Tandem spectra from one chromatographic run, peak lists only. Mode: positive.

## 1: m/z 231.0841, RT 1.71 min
231.0844 100
173.0799 2
185.1333 2
185.0961 1
171.0806 1
186.1285 1
81.0338 1
125.0602 1
111.0438 1
95.0495 1

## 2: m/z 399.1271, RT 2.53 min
381.1186 100
363.1098 84
164.1071 83
317.1033 61
181.1336 61
335.1149 60
399.1287 56
364.1005 49
289.1068 48
321.1014 48

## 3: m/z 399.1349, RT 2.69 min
381.1184 100
317.1028 90
335.1141 89
161.0445 85
363.1045 77
364.1007 73
289.1083 71
185.0961 67
381.1647 65
275.0927 64

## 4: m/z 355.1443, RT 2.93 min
355.1452 100
337.1351 100
319.1195 69
338.1238 68
291.1239 68
323.1230 66
273.1126 61
189.0909 54
231.1000 53
305.1103 53

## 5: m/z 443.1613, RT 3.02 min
408.1323 100
287.0928 90
361.1291 90
301.1077 84
347.1135 84
379.1420 81
393.1237 80
95.0492 79
283.0958 79
425.1432 77

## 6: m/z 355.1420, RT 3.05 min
337.1343 100
323.1234 93
291.1235 88
355.1435 86
231.1012 68
273.1125 63
319.1194 62
203.1063 60
217.0859 55
338.1248 55

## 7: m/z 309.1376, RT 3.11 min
291.1305 100
292.1176 88
277.1183 65
291.1696 55
203.1055 53
245.1154 50
189.0905 44
161.0959 43
246.1127 42
124.0757 39

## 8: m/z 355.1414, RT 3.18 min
337.1327 100
231.1015 86
291.1230 86
355.1403 82
319.1182 81
277.1087 75
189.0910 73
259.0952 72
203.1063 70
245.1172 63

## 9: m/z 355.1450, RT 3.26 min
355.1404 100
337.1314 95
291.1232 92
231.1015 88
203.1067 76
319.1175 76
259.0960 75
273.1125 74
189.0910 73
245.1169 72

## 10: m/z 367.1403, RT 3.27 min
367.1432 100
349.1334 51
335.1228 39
303.1236 37
243.1012 31
321.1358 28
331.1190 28
289.1102 26
215.1066 26
257.1166 25

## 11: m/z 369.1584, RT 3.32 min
351.1468 100
333.1338 82
305.1393 81
273.1126 79
287.1280 74
231.1015 73
245.1171 67
173.0963 65
203.1065 62
337.1377 62

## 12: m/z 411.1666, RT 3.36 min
411.1686 100
393.1639 80
315.1232 73
227.1068 72
329.1387 67
375.1465 65
287.1284 62
347.1523 56
379.1523 52
273.1133 52

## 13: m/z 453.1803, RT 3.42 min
435.1752 100
421.1609 87
311.1278 81
389.1650 75
357.1353 69
241.1227 67
255.1018 66
371.1510 66
315.1234 63
375.1463 61

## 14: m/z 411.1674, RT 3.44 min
411.1682 100
393.1601 79
379.1495 76
315.1229 69
375.1452 65
269.1172 61
347.1514 57
287.1286 56
333.1326 55
329.1390 53

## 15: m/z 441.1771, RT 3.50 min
345.1345 100
299.1279 84
257.1173 83
213.0913 81
215.1061 72
271.0966 72
327.1222 71
406.1558 71
363.1469 66
285.1130 66

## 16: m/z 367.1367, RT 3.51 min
367.1396 100
349.1294 49
303.1241 47
215.1068 38
289.1081 38
321.1340 32
335.1216 32
229.1221 32
257.1171 31
243.1016 31

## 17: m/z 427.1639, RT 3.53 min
427.1599 100
331.1180 74
349.1290 72
285.1122 65
303.1230 62
243.1020 55
409.1514 54
391.1368 54
363.1440 52
257.1172 50

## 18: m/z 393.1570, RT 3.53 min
393.1566 100
375.1461 41
329.1393 31
347.1507 27
315.1242 26
361.1382 26
241.1221 24
269.1172 23
297.1127 22
227.1064 22

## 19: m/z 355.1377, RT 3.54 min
231.1017 100
291.1231 91
277.1078 81
337.1300 76
259.0964 75
189.0910 69
203.1068 68
217.0861 65
249.1112 60
273.1122 57

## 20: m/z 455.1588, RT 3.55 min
359.1094 100
377.1221 99
391.1393 89
271.0976 89
345.1345 88
313.1070 87
437.1370 86
285.1119 86
229.0861 85
359.1525 82

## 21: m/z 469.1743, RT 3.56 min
469.1737 100
373.1284 40
437.1516 37
331.1193 32
451.1599 32
285.1123 32
267.1018 32
391.1407 32
345.1346 29
271.0971 28

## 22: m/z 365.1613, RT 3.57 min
365.1635 100
347.1512 67
333.1433 50
301.1441 47
329.1389 39
227.1070 39
241.1221 37
287.1292 36
319.1554 35
273.1141 33

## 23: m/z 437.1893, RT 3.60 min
437.1883 100
419.1823 45
419.1344 44
359.1113 40
401.1618 40
341.1388 38
313.1118 37
327.1232 37
313.1430 34
391.1350 33

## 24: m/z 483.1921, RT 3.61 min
483.1990 100
386.2694 61
387.1469 42
109.0648 38
95.0493 38
465.1862 31
369.1338 30
327.1228 30
285.1131 30
167.0705 30

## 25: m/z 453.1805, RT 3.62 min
311.1276 100
435.1718 95
357.1337 82
389.1644 73
269.1174 67
375.1490 67
297.1122 67
421.1583 66
339.1224 65
343.1539 63

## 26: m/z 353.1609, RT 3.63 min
353.1619 100
289.1437 76
335.1511 71
317.1390 67
229.1223 65
215.1067 60
201.0906 57
335.1132 55
275.1281 54
229.0863 53

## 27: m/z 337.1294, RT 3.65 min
337.1303 100
319.1565 46
231.1016 44
273.1487 43
259.0974 42
319.1189 38
291.1259 38
245.1167 38
273.1140 37
301.1439 37

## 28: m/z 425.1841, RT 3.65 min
425.1869 100
407.1808 99
301.1077 95
329.1393 92
227.1069 91
255.1015 90
315.1234 90
347.1135 87
241.1234 84
361.1689 81

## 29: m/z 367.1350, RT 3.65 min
367.1379 100
243.1015 47
303.1235 46
349.1292 46
201.0908 41
261.1115 40
215.1067 39
289.1078 36
257.1168 33
349.1672 33

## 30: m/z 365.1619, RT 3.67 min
365.1623 100
347.1508 80
333.1431 71
259.1056 62
301.1440 60
287.1288 53
329.1386 51
241.1222 51
319.1547 44
259.1337 42

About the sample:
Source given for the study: environmental samples
MS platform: Q Exactive
Study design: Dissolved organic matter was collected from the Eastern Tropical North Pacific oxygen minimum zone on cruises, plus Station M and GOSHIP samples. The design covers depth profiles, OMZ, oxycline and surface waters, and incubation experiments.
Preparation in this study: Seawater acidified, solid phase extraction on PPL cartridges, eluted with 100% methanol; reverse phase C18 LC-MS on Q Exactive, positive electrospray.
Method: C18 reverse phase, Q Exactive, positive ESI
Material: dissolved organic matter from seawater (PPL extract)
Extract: solid phase extraction (PPL), methanol
Study: Lab ETNP 2017 and 2018
MassIVE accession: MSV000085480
